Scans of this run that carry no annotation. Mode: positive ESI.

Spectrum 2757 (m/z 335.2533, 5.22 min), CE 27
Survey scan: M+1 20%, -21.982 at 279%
| Mass | rel. int. % |
| ---: | ---: |
| 84.080 | 9 |
| 95.085 | 4 |
| 125.119 | 2 |
| 130.851 | 2 |
| 147.079 | 3 |
| 306.313 | 2 |
| 335.253 | 100 |

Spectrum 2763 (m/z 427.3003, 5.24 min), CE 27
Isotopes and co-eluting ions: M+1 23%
| Mass | rel. int. % |
| ---: | ---: |
| 324.324 | 2 |
| 427.300 | 100 |

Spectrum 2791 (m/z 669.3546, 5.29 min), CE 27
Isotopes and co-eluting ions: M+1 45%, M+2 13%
| Mass | rel. int. % |
| ---: | ---: |
| 80.984 | 2 |
| 90.024 | 2 |
| 116.844 | 2 |
| 148.824 | 3 |
| 148.834 | 4 |
| 148.845 | 5 |
| 148.858 | 3 |
| 203.051 | 20 |
| 541.346 | 73 |
| 582.247 | 3 |
| 601.367 | 100 |

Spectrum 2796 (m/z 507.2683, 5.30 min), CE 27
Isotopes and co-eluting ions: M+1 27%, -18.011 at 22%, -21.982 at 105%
| Mass | rel. int. % |
| ---: | ---: |
| 89.889 | 1 |
| 191.034 | 1 |
| 244.306 | 1 |
| 359.181 | 2 |
| 377.705 | 1 |
| 388.763 | 1 |
| 419.730 | 1 |
| 507.268 | 100 |

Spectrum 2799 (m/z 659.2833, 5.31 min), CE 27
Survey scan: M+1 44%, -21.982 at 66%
| Mass | rel. int. % |
| ---: | ---: |
| 89.059 | 4 |
| 133.085 | 6 |
| 159.206 | 1 |
| 203.051 | 1 |
| 204.820 | 1 |
| 215.952 | 1 |
| 314.752 | 1 |
| 328.831 | 8 |
| 541.347 | 7 |
| 601.367 | 12 |
| 653.287 | 1 |
| 659.283 | 100 |

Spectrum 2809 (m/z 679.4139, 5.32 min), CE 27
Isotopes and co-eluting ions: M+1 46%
| Mass | rel. int. % |
| ---: | ---: |
| 75.489 | 3 |
| 75.492 | 2 |
| 173.501 | 3 |
| 184.072 | 1 |
| 308.795 | 1 |
| 679.414 | 100 |

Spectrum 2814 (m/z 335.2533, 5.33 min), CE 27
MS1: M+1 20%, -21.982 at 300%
| Mass | rel. int. % |
| ---: | ---: |
| 76.969 | 1 |
| 84.080 | 5 |
| 95.085 | 2 |
| 97.131 | 2 |
| 109.100 | 2 |
| 284.761 | 2 |
| 328.266 | 2 |
| 335.253 | 100 |

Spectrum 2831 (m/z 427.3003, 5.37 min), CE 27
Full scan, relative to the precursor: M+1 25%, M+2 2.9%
| Mass | rel. int. % |
| ---: | ---: |
| 173.495 | 1 |
| 173.505 | 1 |
| 324.324 | 3 |
| 427.300 | 100 |

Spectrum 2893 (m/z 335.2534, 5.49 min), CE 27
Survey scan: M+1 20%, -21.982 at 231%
| Mass | rel. int. % |
| ---: | ---: |
| 79.934 | 1 |
| 84.080 | 3 |
| 97.901 | 1 |
| 103.902 | 1 |
| 147.080 | 2 |
| 219.031 | 1 |
| 221.035 | 1 |
| 247.180 | 2 |
| 335.253 | 100 |

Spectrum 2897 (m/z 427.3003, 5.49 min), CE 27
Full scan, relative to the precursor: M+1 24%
| Mass | rel. int. % |
| ---: | ---: |
| 101.006 | 1 |
| 129.054 | 1 |
| 165.090 | 7 |
| 191.105 | 1 |
| 205.121 | 1 |
| 234.987 | 1 |
| 241.260 | 1 |
| 244.869 | 1 |
| 324.324 | 3 |
| 405.670 | 1 |
| 427.300 | 100 |

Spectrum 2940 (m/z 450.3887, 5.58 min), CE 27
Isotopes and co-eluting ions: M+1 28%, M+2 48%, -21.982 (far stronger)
| Mass | rel. int. % |
| ---: | ---: |
| 81.069 | 4 |
| 93.069 | 3 |
| 95.085 | 5 |
| 105.069 | 3 |
| 107.085 | 3 |
| 109.101 | 6 |
| 119.085 | 3 |
| 121.100 | 3 |
| 123.116 | 3 |
| 131.085 | 1 |
| 133.100 | 3 |
| 135.116 | 3 |
| 145.100 | 2 |
| 147.116 | 2 |
| 149.132 | 3 |
| 157.100 | 1 |
| 159.116 | 2 |
| 161.131 | 2 |
| 173.131 | 2 |
| 175.147 | 2 |
| 187.147 | 2 |
| 200.199 | 100 |
| 213.162 | 1 |
| 215.178 | 2 |
| 227.178 | 2 |
| 228.230 | 1 |
| 337.287 | 1 |
| 450.389 | 92 |

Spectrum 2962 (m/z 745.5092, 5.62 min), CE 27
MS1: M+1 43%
| Mass | rel. int. % |
| ---: | ---: |
| 139.913 | 3 |
| 159.810 | 3 |
| 184.072 | 7 |
| 205.252 | 3 |
| 271.058 | 3 |
| 295.192 | 36 |
| 313.203 | 90 |
| 331.213 | 22 |
| 369.228 | 55 |
| 387.239 | 32 |
| 415.234 | 100 |
| 427.760 | 3 |
| 433.245 | 3 |
| 554.672 | 3 |
| 607.457 | 11 |
| 625.466 | 18 |
| 729.365 | 3 |

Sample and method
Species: Helicoverpa armigera
Acquired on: Thermo Fusion Tribrid Orbitrap
Study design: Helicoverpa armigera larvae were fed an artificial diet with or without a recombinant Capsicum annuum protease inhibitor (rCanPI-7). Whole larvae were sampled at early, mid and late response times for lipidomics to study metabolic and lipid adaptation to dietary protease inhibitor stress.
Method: positive mode
Medium: artificial diet
Treatment: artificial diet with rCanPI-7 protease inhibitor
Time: late response (48 h)
Material: whole larvae
Project: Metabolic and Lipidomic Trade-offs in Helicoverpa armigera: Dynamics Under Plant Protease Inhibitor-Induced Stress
